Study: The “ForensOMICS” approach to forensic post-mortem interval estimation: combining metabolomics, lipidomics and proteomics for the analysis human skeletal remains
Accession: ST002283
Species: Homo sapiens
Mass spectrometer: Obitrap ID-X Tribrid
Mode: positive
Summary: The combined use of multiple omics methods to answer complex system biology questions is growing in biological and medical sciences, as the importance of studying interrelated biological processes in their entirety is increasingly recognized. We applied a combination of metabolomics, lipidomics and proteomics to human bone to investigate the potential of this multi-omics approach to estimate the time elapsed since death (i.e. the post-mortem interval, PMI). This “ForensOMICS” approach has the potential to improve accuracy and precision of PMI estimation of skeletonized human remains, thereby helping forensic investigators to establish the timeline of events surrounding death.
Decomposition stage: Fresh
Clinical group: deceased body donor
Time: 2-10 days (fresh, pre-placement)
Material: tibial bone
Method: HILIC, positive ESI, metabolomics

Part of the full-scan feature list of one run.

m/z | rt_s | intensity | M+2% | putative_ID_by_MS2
130.1586 | 5 | 1.2e6 | - |
130.1585 | 8 | 1.4e6 | - |
130.1586 | 16 | 1.4e6 | - |
130.1586 | 25 | 1.3e6 | - |
130.1585 | 31 | 1.3e6 | - |
130.1586 | 37 | 1.3e6 | - |
130.1585 | 59 | 1.2e6 | - |
130.1586 | 75 | 1.4e6 | - |
130.1585 | 83 | 1.6e6 | - |
145.0966 | 88 | 3.5e5 | - |
130.1585 | 94 | 9.6e5 | - |
173.4600 | 96 | 5.6e5 | - |
680.4780 | 97 | 2.3e7 | 12 |
663.4519 | 97 | 1.9e7 | 11 |
721.5047 | 97 | 1.7e7 | 13 |
647.4571 | 97 | 2.1e6 | 13 |
610.1823 | 97 | 1.5e6 | 39 |
685.4334 | 97 | 1.3e6 | - |
750.4046 | 97 | 9.1e5 | 59 |
684.2007 | 97 | 7.5e5 | - |
685.2013 | 97 | 5.4e5 | - |
586.4367 | 97 | 4.0e5 | - |
934.6373 | 97 | 3.9e5 | 18 |
686.1992 | 97 | 3.8e5 | 16 |
758.2196 | 97 | 3.8e5 | 58 |
536.1638 | 98 | 1.6e6 | 31 |
792.6030 | 98 | 4.5e5 | 19 |
708.5095 | 99 | 3.6e6 | 13 |
471.1042 | 99 | 7.1e5 | 57 |
624.5391 | 99 | 3.5e5 | - |
415.0419 | 99 | 7.5e5 | - |
173.4626 | 99 | 4.6e5 | - |
674.4606 | 101 | 8.6e5 | - |
433.3877 | 101 | 4.5e5 | - |
492.3226 | 101 | 3.6e5 | - |
538.4662 | 101 | 1.6e6 | 7 |
742.6019 | 101 | 8.9e5 | - |
698.5756 | 101 | 8.8e5 | - |
610.5233 | 101 | 7.5e5 | - |
450.4144 | 101 | 7.3e5 | - |
566.4973 | 101 | 5.5e5 | - |
756.6172 | 101 | 4.9e5 | - |
786.6279 | 101 | 4.7e5 | - |
417.0395 | 101 | 4.6e5 | - |
712.5913 | 101 | 4.5e5 | - |
800.6434 | 101 | 3.5e5 | - |
494.4404 | 102 | 1.3e6 | 6 |
543.3413 | 103 | 1.0e7 | 7 |
508.4557 | 103 | 2.4e6 | 5 |
480.4248 | 103 | 2.3e6 | 6 |
338.3407 | 103 | 2.2e6 | - |
507.2702 | 103 | 1.7e6 | - |
582.4921 | 103 | 1.7e6 | 8 |
436.3988 | 103 | 1.6e6 | 5 |
626.5183 | 103 | 1.5e6 | - |
464.4298 | 103 | 1.3e6 | - |
375.3465 | 103 | 1.0e6 | - |
670.5445 | 103 | 9.4e5 | - |
419.3724 | 103 | 9.1e5 | - |
466.4091 | 103 | 8.9e5 | - |
654.5496 | 103 | 8.7e5 | - |
441.3542 | 103 | 8.0e5 | - |
392.3732 | 103 | 7.0e5 | - |
557.4373 | 103 | 6.7e5 | - |
422.3833 | 103 | 6.7e5 | - |
513.4111 | 103 | 6.6e5 | - |
361.3305 | 103 | 6.6e5 | - |
358.9793 | 103 | 6.4e5 | - |
669.4820 | 103 | 6.0e5 | - |
714.5703 | 103 | 5.8e5 | - |
420.4041 | 103 | 5.7e5 | - |
691.4635 | 103 | 5.5e5 | - |
499.3957 | 103 | 5.4e5 | - |
469.3857 | 103 | 5.1e5 | - |
455.3699 | 103 | 4.7e5 | - |
405.3567 | 103 | 4.7e5 | - |
554.4608 | 103 | 4.6e5 | - |
211.1087 | 103 | 4.3e5 | - |
397.3284 | 103 | 4.3e5 | - |
675.6746 | 103 | 3.9e5 | - |
427.3385 | 103 | 3.7e5 | - |
990.7266 | 103 | 3.5e5 | - |
447.4035 | 103 | 3.4e5 | - |
523.2444 | 103 | 3.3e5 | - |
727.5340 | 103 | 3.3e5 | - |
485.2887 | 103 | 7.4e6 | 7 | C29H41O6+
502.3153 | 103 | 6.8e6 | - | C29H44NO6+
552.4818 | 103 | 3.0e6 | - |
267.1711 | 103 | 1.7e6 | - |
651.4713 | 103 | 1.2e6 | 13 |
510.4349 | 103 | 8.1e5 | - |
126.0544 | 103 | 7.9e5 | - | C6H8NO2+
530.3462 | 103 | 5.4e5 | - |
408.3677 | 103 | 5.2e5 | - |
228.1951 | 103 | 4.3e5 | - |
391.3413 | 103 | 3.6e5 | - |
337.1999 | 103 | 3.5e5 | - |
758.5963 | 103 | 3.5e5 | - |
962.6956 | 103 | 3.4e5 | - |
640.5340 | 105 | 5.6e6 | - |
596.5079 | 105 | 4.4e6 | 7 |
568.4767 | 105 | 3.2e6 | - |
524.4507 | 105 | 2.6e6 | 6 |
452.3938 | 105 | 7.1e5 | - |
601.4636 | 105 | 6.5e5 | - |
645.4896 | 105 | 6.5e5 | - |
529.4060 | 105 | 6.3e5 | - |
689.5158 | 105 | 6.0e5 | - |
592.4323 | 105 | 4.8e5 | - |
733.5437 | 105 | 4.7e5 | - |
617.4583 | 105 | 4.4e5 | - |
504.3216 | 105 | 4.1e5 | - |
394.3521 | 106 | 1.7e6 | - |
377.3258 | 106 | 1.1e6 | - |
333.2989 | 106 | 1.0e6 | - |
350.3258 | 106 | 8.8e5 | 35 |
443.3337 | 106 | 6.1e5 | - |
399.3076 | 106 | 4.6e5 | - |
336.3099 | 106 | 3.9e5 | - |
319.2833 | 106 | 6.2e5 | - |
614.4457 | 106 | 5.8e5 | - |
636.4584 | 106 | 4.5e5 | - |
684.5602 | 107 | 6.6e6 | 11 |
612.5028 | 107 | 4.4e6 | 8 |
482.4042 | 107 | 3.4e6 | 6 |
438.3781 | 107 | 3.3e6 | 4 |
468.3885 | 107 | 1.9e6 | - |
424.3627 | 107 | 1.7e6 | - |
569.4801 | 107 | 1.1e6 | - |
380.3367 | 107 | 1.0e6 | - |
291.2520 | 107 | 7.9e5 | - |
496.4198 | 107 | 7.5e5 | - |
540.4456 | 107 | 7.1e5 | - |
363.3098 | 107 | 6.5e5 | - |
283.2623 | 107 | 6.1e5 | - |
570.4193 | 107 | 5.8e5 | - |
584.4718 | 107 | 5.7e5 | - |
328.3200 | 107 | 5.5e5 | - |
642.5405 | 107 | 5.3e5 | - |
658.4725 | 107 | 4.9e5 | - |
305.2677 | 107 | 4.4e5 | - |
336.3251 | 107 | 4.2e5 | - |
151.0959 | 107 | 4.0e5 | - |
540.4091 | 107 | 3.8e5 | - |
308.2785 | 107 | 3.8e5 | - |
526.3936 | 107 | 3.7e5 | - |
307.2469 | 107 | 3.6e5 | - |
578.4163 | 107 | 3.6e5 | - |
600.4302 | 107 | 3.4e5 | - |
628.3827 | 107 | 3.3e5 | - |
772.6124 | 107 | 9.0e6 | 12 |
728.5865 | 107 | 8.1e6 | 11 |
700.5552 | 107 | 4.9e6 | 10 |
656.5291 | 107 | 4.6e6 | 9 |
526.4301 | 107 | 2.9e6 | 6 |
279.2310 | 107 | 7.9e5 | - | C18H31O2+
249.2052 | 107 | 6.8e5 | - |
628.4981 | 107 | 4.8e5 | - |
300.2888 | 107 | 4.7e5 | - | Palmitoylethanolamide, C18H37NO2 [M+H]+
680.9866 | 107 | 3.9e5 | - |
672.4089 | 107 | 3.9e5 | - |
622.4426 | 107 | 3.4e5 | - |
512.4144 | 109 | 1.7e6 | - |
724.5108 | 109 | 3.8e5 | - |
904.6906 | 110 | 1.4e7 | 16 |
860.6643 | 110 | 1.4e7 | 12 |
816.6385 | 110 | 1.1e7 | 13 |
788.6073 | 110 | 7.9e6 | 10 |
832.6334 | 110 | 7.6e6 | 15 |
744.5815 | 110 | 6.9e6 | 8 |
949.7201 | 110 | 5.5e6 | 8 |
877.6626 | 110 | 3.2e6 | - |
570.4560 | 110 | 3.1e6 | - |
395.3627 | 110 | 3.0e6 | - |
614.4820 | 110 | 2.9e6 | - |
658.5084 | 110 | 2.0e6 | 9 |
556.4404 | 110 | 1.9e6 | - |
295.2259 | 110 | 1.9e6 | - | C18H31O3+
600.4666 | 110 | 1.4e6 | - |
702.5344 | 110 | 1.4e6 | - |
335.2189 | 110 | 1.1e6 | - |
644.4932 | 110 | 1.0e6 | - |
277.2153 | 110 | 9.5e5 | - | C18H29O2+
330.2629 | 110 | 8.9e5 | - | C18H36NO4+
760.4611 | 110 | 8.4e5 | - |
453.4157 | 110 | 8.2e5 | - |
804.4868 | 110 | 7.2e5 | - |
672.5243 | 110 | 6.4e5 | - |
688.5187 | 110 | 6.3e5 | - |
297.2415 | 110 | 6.1e5 | - |
716.4353 | 110 | 5.5e5 | - |
769.0396 | 110 | 5.5e5 | - |
293.1950 | 110 | 4.7e5 | - |
716.5501 | 110 | 4.3e5 | - |
746.5242 | 110 | 4.1e5 | - |
319.2258 | 110 | 4.1e5 | - | C20H31O3+
710.4956 | 110 | 3.9e5 | - |
317.2091 | 110 | 3.9e5 | - | C20H29O3+
293.2102 | 110 | 3.9e5 | - | C18H29O3+
702.4980 | 110 | 3.7e5 | - |
760.5759 | 110 | 3.5e5 | - |
790.5491 | 110 | 3.4e5 | - |
848.5128 | 111 | 5.3e5 | - |
217.1613 | 111 | 3.9e5 | - | C12H25OS+
483.3756 | 112 | 1.0e7 | - |
948.7169 | 112 | 9.3e6 | - |
878.6657 | 112 | 9.2e5 | - |
228.1951 | 112 | 9.1e5 | - |
474.8624 | 112 | 7.6e5 | - |
661.4858 | 112 | 4.8e5 | - |
876.6590 | 112 | 7.3e6 | - |
992.7429 | 113 | 7.7e6 | 19 |
527.4012 | 113 | 4.4e7 | - |
505.3886 | 113 | 3.0e7 | - |
659.4796 | 113 | 1.6e7 | - |
681.4925 | 113 | 1.6e7 | - |
703.5056 | 113 | 1.5e7 | - |
725.5188 | 113 | 1.2e7 | - |
645.4639 | 113 | 1.1e7 | - |
623.4508 | 113 | 1.0e7 | - |
667.4771 | 113 | 7.9e6 | - |
601.9394 | 113 | 7.3e6 | - |
469.3598 | 113 | 6.4e6 | - |
920.6852 | 113 | 6.1e6 | 16 |
964.7114 | 113 | 4.8e6 | 18 |
638.9712 | 113 | 1.8e6 | - |
660.9845 | 113 | 1.5e6 | - |
496.8754 | 113 | 1.2e6 | - |
173.4591 | 113 | 1.1e6 | - |
482.8595 | 113 | 1.1e6 | - |
460.8469 | 113 | 9.6e5 | - |
746.5602 | 113 | 7.9e5 | - |
656.3988 | 113 | 5.9e5 | - |
790.5860 | 113 | 5.5e5 | - |
190.1254 | 113 | 5.3e5 | - |
344.2254 | 113 | 4.9e5 | - | C14H34NO8+
892.5394 | 113 | 3.8e5 | - |
330.2087 | 113 | 3.7e5 | - |
936.5649 | 113 | 3.5e5 | - |
549.4141 | 114 | 4.2e7 | - |
491.3729 | 114 | 1.7e7 | - |
747.5317 | 114 | 8.5e6 | - |
769.5443 | 114 | 5.4e6 | - |
689.4898 | 114 | 5.1e6 | - |
712.5059 | 114 | 1.3e6 | - |
793.0621 | 114 | 7.0e5 | - |
631.4475 | 114 | 3.7e5 | - |
513.3855 | 115 | 2.1e7 | - |
712.0047 | 115 | 3.3e6 | - |
533.7163 | 115 | 1.7e6 | - |
518.8878 | 115 | 1.1e6 | - |
130.1585 | 115 | 8.8e5 | - |
540.9003 | 115 | 6.9e5 | - |
519.0410 | 115 | 6.5e5 | - |
144.9816 | 115 | 6.1e5 | - |
700.4240 | 115 | 4.9e5 | - |
537.4043 | 115 | 4.7e5 | - |
499.3131 | 115 | 4.7e5 | - |
207.1584 | 115 | 4.1e5 | - | C10H23O4+
301.2152 | 115 | 3.8e5 | - |
548.3916 | 115 | 1.6e6 | - |
524.3725 | 116 | 8.9e5 | - |
562.9135 | 116 | 7.8e5 | - |
504.8723 | 116 | 6.6e5 | - |
593.4400 | 116 | 7.4e7 | - |
571.4270 | 116 | 5.3e7 | - |
535.3984 | 116 | 2.9e7 | - |
791.5574 | 116 | 4.6e6 | - |
711.5029 | 116 | 4.6e6 | - |
733.5160 | 116 | 4.1e6 | - |
813.5704 | 116 | 3.8e6 | - |
755.5288 | 116 | 2.9e6 | - |
777.5417 | 116 | 2.3e6 | - |
835.5835 | 116 | 2.2e6 | - |
799.5550 | 116 | 1.9e6 | - |
857.5961 | 116 | 1.6e6 | - |
563.0667 | 116 | 1.5e6 | - |
577.7421 | 116 | 1.4e6 | - |
584.9276 | 116 | 7.6e5 | - |
879.6096 | 116 | 6.5e5 | - |
526.8853 | 116 | 6.3e5 | - |
744.4509 | 116 | 5.6e5 | - |
834.6107 | 116 | 4.4e5 | - |
776.5707 | 116 | 4.1e5 | - |
629.4679 | 116 | 3.8e5 | - |
557.4113 | 117 | 3.1e7 | - |
592.4178 | 117 | 1.3e6 | - |
539.0479 | 117 | 8.4e5 | - |
821.5677 | 117 | 7.2e5 | - |
548.8987 | 117 | 5.3e5 | - |
477.3570 | 117 | 4.9e5 | - |
615.4530 | 117 | 6.7e7 | - |
313.2363 | 117 | 2.2e6 | - | C18H33O4+
606.9396 | 117 | 1.0e6 | - |
553.7232 | 117 | 9.1e5 | - |
353.2291 | 117 | 6.4e5 | - |
543.3384 | 117 | 6.2e5 | - |
521.3834 | 117 | 5.2e5 | - |
607.7621 | 117 | 5.1e5 | - |
583.0736 | 117 | 4.4e5 | - |
499.3700 | 117 | 4.1e5 | - |
309.2262 | 117 | 4.0e5 | - |
579.4244 | 118 | 3.4e7 | - |
607.0932 | 118 | 6.8e5 | - |
843.5806 | 118 | 3.6e5 | - |
628.9546 | 119 | 5.2e5 | - |
570.9112 | 119 | 4.1e5 | - |
659.4793 | 119 | 9.9e7 | - |
637.4661 | 119 | 8.1e7 | - |
601.4375 | 119 | 5.0e7 | - |
565.4090 | 119 | 1.1e6 | - |
543.3963 | 119 | 1.0e6 | - |
568.3983 | 119 | 8.1e5 | - |
822.0691 | 119 | 6.4e5 | - |
581.4304 | 119 | 5.3e5 | - |
901.6226 | 119 | 5.1e5 | - |
598.0838 | 119 | 4.9e5 | - |
565.3521 | 119 | 4.1e5 | - |
832.5028 | 119 | 3.6e5 | - |
623.4504 | 120 | 4.3e7 | - |
672.9796 | 120 | 7.3e5 | - |
621.7683 | 120 | 6.5e5 | - |
673.4928 | 120 | 5.8e5 | - |
636.7778 | 120 | 5.5e5 | - |
650.9654 | 120 | 4.7e5 | - |
311.2206 | 120 | 4.7e5 | - | C18H31O4+
226.1792 | 120 | 4.5e5 | - |
587.3647 | 120 | 4.4e5 | - |
681.4921 | 120 | 8.2e7 | - |
173.4595 | 120 | 1.7e6 | - |
251.1844 | 120 | 1.2e6 | - |
651.4813 | 120 | 7.0e5 | - |
587.4220 | 120 | 6.8e5 | - |
636.9521 | 120 | 5.7e5 | - |
326.3769 | 120 | 5.2e5 | - |
614.9377 | 120 | 4.3e5 | - |
645.4636 | 121 | 3.9e7 | - |
695.5067 | 121 | 9.3e5 | - |
725.5180 | 122 | 6.3e7 | - |
703.5051 | 122 | 6.2e7 | - |
667.4766 | 122 | 4.0e7 | - |
717.5194 | 122 | 1.4e6 | - |
739.5331 | 122 | 1.4e6 | - |
609.4350 | 122 | 7.9e5 | - |
694.9918 | 122 | 5.7e5 | - |
631.4477 | 123 | 6.9e5 | - |
717.0047 | 123 | 6.5e5 | - |
689.4893 | 124 | 3.4e7 | - |
761.5449 | 124 | 9.6e5 | - |
312.2525 | 124 | 4.0e5 | - |
338.2677 | 124 | 3.5e5 | - |
739.0176 | 124 | 3.3e5 | - |
769.5438 | 124 | 5.5e7 | - |
747.5310 | 124 | 5.4e7 | - |
711.5025 | 124 | 4.2e7 | - |
519.0407 | 124 | 5.1e6 | - |
173.4605 | 124 | 2.6e6 | - |
653.4609 | 124 | 1.2e6 | - |
126.0544 | 124 | 6.7e5 | - | C6H8NO2+
408.2770 | 124 | 5.7e5 | - |
400.3048 | 124 | 3.9e5 | - |
513.3649 | 124 | 3.4e5 | - |
680.9774 | 124 | 3.3e5 | - |
363.2190 | 125 | 2.4e6 | - |
783.5583 | 125 | 7.2e5 | - |
761.0310 | 125 | 4.6e5 | - |
791.5567 | 125 | 3.2e7 | - |
733.5155 | 125 | 2.8e7 | - |
173.4614 | 125 | 2.9e6 | - |
528.0394 | 125 | 1.3e6 | - |
226.1792 | 125 | 9.6e5 | - |
675.4739 | 125 | 8.1e5 | - |
134.0594 | 125 | 4.6e5 | - |
442.3355 | 125 | 3.7e5 | - |
755.5282 | 126 | 3.2e7 | - |
548.3914 | 126 | 2.9e7 | - |
813.5701 | 126 | 2.3e7 | - |
533.7160 | 126 | 1.6e7 | - |
805.5721 | 126 | 9.0e5 | - |
697.4868 | 126 | 8.0e5 | - |
535.3334 | 126 | 3.6e5 | - |
557.3456 | 126 | 3.5e5 | - |
524.3725 | 127 | 7.2e6 | - |
509.6971 | 127 | 2.8e6 | - |
542.7167 | 127 | 8.6e5 | - |
827.5857 | 127 | 7.3e5 | - |
518.6965 | 127 | 5.8e5 | - |
563.0668 | 127 | 1.8e7 | - |
777.5417 | 127 | 1.7e7 | - |
719.5005 | 127 | 6.2e5 | - |
533.3730 | 127 | 5.7e5 | - |
557.3915 | 128 | 4.8e5 | - |
340.2838 | 128 | 4.4e6 | 3 |
577.7422 | 129 | 2.4e7 | - |
592.4177 | 129 | 2.1e7 | - |
835.5834 | 129 | 1.9e7 | - |
857.5963 | 129 | 1.8e7 | - |
799.5549 | 129 | 1.8e7 | - |
553.7234 | 129 | 1.7e7 | - |
821.5681 | 129 | 1.5e7 | - |
